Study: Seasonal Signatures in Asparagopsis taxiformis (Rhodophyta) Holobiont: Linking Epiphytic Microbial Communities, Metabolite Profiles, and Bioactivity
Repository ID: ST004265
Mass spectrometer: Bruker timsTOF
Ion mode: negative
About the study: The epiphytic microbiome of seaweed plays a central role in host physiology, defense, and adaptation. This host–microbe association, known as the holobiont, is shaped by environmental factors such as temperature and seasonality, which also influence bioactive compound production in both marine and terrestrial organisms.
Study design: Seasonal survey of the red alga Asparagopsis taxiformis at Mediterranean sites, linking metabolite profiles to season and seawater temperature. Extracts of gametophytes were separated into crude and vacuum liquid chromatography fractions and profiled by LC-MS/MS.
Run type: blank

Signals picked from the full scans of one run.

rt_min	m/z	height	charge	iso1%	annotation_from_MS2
0.19	143.9156	1.8e3	-	-
0.45	119.9470	1.2e4	-	-
0.45	134.8949	4.9e3	-	-
0.47	126.9050	3.0e4	-	-
0.47	341.1093	3.1e3	-	-
0.49	246.8984	1.9e3	-	-
0.50	249.1265	7.1e3	-	-
0.50	151.0611	6.4e3	-	-
0.50	186.1137	6.0e3	-	-
0.50	179.0562	5.9e3	-	-
0.50	352.8623	3.0e3	-	-
0.50	506.8327	2.8e3	-	-
0.50	458.8276	2.4e3	-	-
0.50	148.0615	2.2e3	-	-
0.50	286.8906	2.2e3	-	-
0.50	392.8547	2.1e3	-	-
0.50	612.7974	1.9e3	-	-
0.52	228.9321	1.0e4	-	-
0.52	400.8682	9.8e3	-	-
0.52	334.8965	7.8e3	-	-
0.52	294.9043	7.4e3	-	-
0.52	440.8607	5.0e3	-	-
0.52	144.9755	4.7e3	-	-
0.52	120.0667	4.3e3	-	-
0.52	118.9517	3.6e3	-	-
0.52	312.9144	3.5e3	-	-
0.52	239.0778	2.7e3	-	-
0.52	416.8422	1.9e3	-	-
0.52	162.9602	1.8e3	-	-
0.52	394.8509	1.8e3	-	-
0.54	188.9394	1.4e4	-	-
0.54	206.9502	6.3e3	-	-
0.54	100.9858	3.5e3	-	-
0.54	476.8375	1.9e3	-	-
0.54	204.9135	1.7e3	-	-
0.56	122.9677	4.7e3	-	-
0.56	224.9161	4.0e3	-	-
0.56	264.9089	3.6e3	-	-
0.56	370.8727	3.0e3	-	-
0.56	436.8442	2.4e3	-	-
0.56	330.8804	2.1e3	-	-
0.56	304.9012	1.6e3	-	-
0.60	117.9287	2.2e3	-	-
0.60	300.8853	2.0e3	-	-
0.72	158.9441	2.7e3	-	-
0.80	260.8927	3.6e3	-	-
0.80	318.8771	2.3e3	-	-
0.80	362.8407	1.7e3	-	-
0.87	194.9467	1.9e3	-	-
0.89	172.9582	1.6e3	-	-
0.90	220.9001	2.9e3	-	-
0.92	340.8586	2.0e3	-	-
0.94	420.8244	2.5e3	-	-
0.94	398.8426	2.1e3	-	-
0.97	176.9361	1.3e4	-	-
0.99	376.8598	1.6e3	-	-
1.02	300.8671	2.2e3	-	-
1.06	256.9026	4.8e3	-	-
1.06	174.9472	2.6e3	-	-
1.25	198.9181	3.2e3	-	-
1.25	196.8955	1.6e3	-	-
1.26	158.9255	2.8e3	-	-
1.49	117.9288	1.7e3	-	-
1.52	201.0256	1.7e3	-	-
2.17	369.8352	2.0e3	-	-
2.38	278.8847	2.5e3	-	-
2.45	442.8072	1.6e3	-	-
2.65	117.9287	1.7e3	-	-
2.74	300.8672	1.8e3	-	-
3.18	264.9086	1.6e3	-	-
4.18	204.9710	1.8e3	-	-
4.18	300.8853	1.6e3	-	-
4.30	420.1875	3.1e3	-	-
4.35	158.9441	1.9e3	-	-
4.42	388.8395	1.6e3	-	-
4.78	394.8515	1.8e3	-	-
4.87	264.9086	2.9e3	-	-
4.92	330.8799	1.9e3	-	-
5.04	144.9653	1.6e3	-	-
5.06	367.8829	1.7e3	-	-
5.07	299.0447	2.0e3	-	-
5.29	239.0779	2.1e4	1	18
5.32	221.0674	3.9e3	-	-
5.36	261.0600	5.1e3	-	-
5.36	301.0524	2.6e3	-	-
5.40	241.0757	2.0e3	-	-
5.40	454.1765	1.7e3	-	-
5.42	418.2000	1.7e5	1	25
5.42	440.1818	1.1e4	1	24
5.42	586.1395	2.4e3	-	-
5.42	546.1468	1.9e3	-	-
5.42	524.1648	1.8e3	-	-
5.42	500.2032	1.7e3	-	-
5.44	480.1749	4.2e3	-	-
5.44	522.1848	2.0e3	-	-
5.46	157.1235	1.0e4	-	-
5.48	315.1581	1.1e4	-	-
5.48	461.1144	4.5e3	-	-
5.48	567.0794	3.0e3	-	-
5.50	293.1762	1.5e5	1	19
5.50	236.1057	4.4e4	1	14
5.50	221.1547	2.5e4	1	15
5.50	220.1472	1.4e4	-	-
5.50	355.1507	5.0e3	-	-
5.50	527.0870	4.1e3	-	-
5.50	377.1584	3.5e3	-	-
5.50	421.1224	3.0e3	-	-
5.50	633.0506	2.6e3	-	-
5.54	309.1712	3.9e3	-	-
5.63	436.8432	2.3e3	-	-
5.63	328.8812	2.1e3	-	-
5.63	184.9680	1.8e3	-	-
5.78	370.8725	2.6e3	-	-
5.78	222.9154	1.8e3	-	-
5.89	417.8598	1.8e3	-	-
5.90	394.8517	2.0e3	-	-
5.92	100.9857	9.1e3	-	-
5.97	310.9353	2.2e3	-	-
6.06	458.8276	2.1e3	-	-
6.06	447.1334	1.8e3	-	-
6.08	144.9755	1.1e4	-	-
6.09	171.1390	5.1e3	-	-
6.09	364.8750	1.7e3	-	-
6.13	209.1548	6.4e3	-	-
6.13	408.8557	2.5e3	-	-
6.13	308.1868	2.1e3	-	-
6.13	134.9731	1.7e3	-	-
6.14	194.9060	7.0e3	-	-
6.14	384.8761	2.2e3	-	-
6.20	564.7917	1.6e3	-	-
6.21	376.9069	2.8e3	-	-
6.23	206.1551	5.6e3	-	-
6.23	350.8704	5.3e3	-	-
6.23	416.8995	2.3e3	-	-
6.23	269.2123	2.3e3	-	-
6.25	204.9708	2.4e3	-	-
6.27	221.1547	2.8e4	1	14
6.27	162.9602	4.5e3	-	-
6.27	207.1393	3.0e3	-	-
6.27	328.1686	2.6e3	-	-
6.27	522.8064	2.5e3	-	-
6.27	220.1470	2.3e3	-	-
6.29	235.1214	4.3e4	1	15
6.29	292.1920	2.2e4	1	19	C17H26NO3-
6.29	352.2130	3.5e3	-	-
6.35	188.9395	3.3e4	-	-
6.35	375.8701	2.1e3	-	-
6.37	334.8965	2.2e4	-	-
6.37	506.8324	5.7e3	-	-
6.37	416.8420	5.6e3	-	-
6.37	223.0286	3.2e3	-	-
6.37	246.9426	2.1e3	-	-
6.37	355.8733	1.9e3	-	-
6.37	824.7250	1.8e3	-	-
6.37	628.7705	1.7e3	-	-
6.38	367.8829	4.2e3	-	-
6.40	228.9320	2.3e4	-	-
6.40	294.9041	1.8e4	-	-
6.42	400.8682	2.1e4	-	-
6.42	206.9501	1.4e4	-	-
6.43	312.9145	9.1e3	-	-
6.43	347.8867	4.3e3	-	-
6.43	456.8346	3.7e3	-	-
6.47	440.8606	8.6e3	-	-
6.47	241.2175	3.7e3	-	-
6.51	277.1844	2.6e4	1	14
6.51	122.9676	1.1e4	-	-
6.51	401.8709	1.9e3	-	-
6.52	612.7969	4.0e3	-	-
6.56	270.9427	2.6e3	-	-
6.58	434.8544	2.4e3	-	-
6.59	271.2276	3.1e3	-	-
6.63	204.9134	5.3e3	-	-
6.63	244.9061	4.5e3	-	-
6.66	297.1531	7.9e3	1	21
6.68	265.1481	2.2e4	-	-
6.76	291.2002	2.2e4	1	18
6.76	328.8871	1.8e3	-	-
6.81	166.9574	3.0e3	-	-
6.83	546.8251	2.5e3	-	-
6.86	594.9642	4.5e3	-	-
6.88	562.7998	1.8e3	-	-
6.92	311.1688	3.2e4	1	19
6.97	309.1742	1.2e4	-	-
7.01	305.2160	1.5e4	1	22
7.03	274.1815	9.6e3	-	-
7.05	310.8780	4.8e3	-	-
7.08	199.1704	8.2e3	-	-
7.10	353.2010	7.4e3	-	-
7.16	325.1847	3.9e4	1	23
7.16	471.1410	1.7e3	-	-
7.17	397.2270	3.8e3	-	-
7.21	293.1791	2.8e4	1	15
7.23	441.2529	2.4e3	-	-
7.27	319.2314	5.2e3	-	-
7.27	140.9783	4.9e3	-	-
7.41	339.2001	2.8e4	1	21
7.42	299.2596	4.5e3	-	-
7.44	225.1862	6.7e3	-	-
7.48	653.3017	5.7e3	-	-
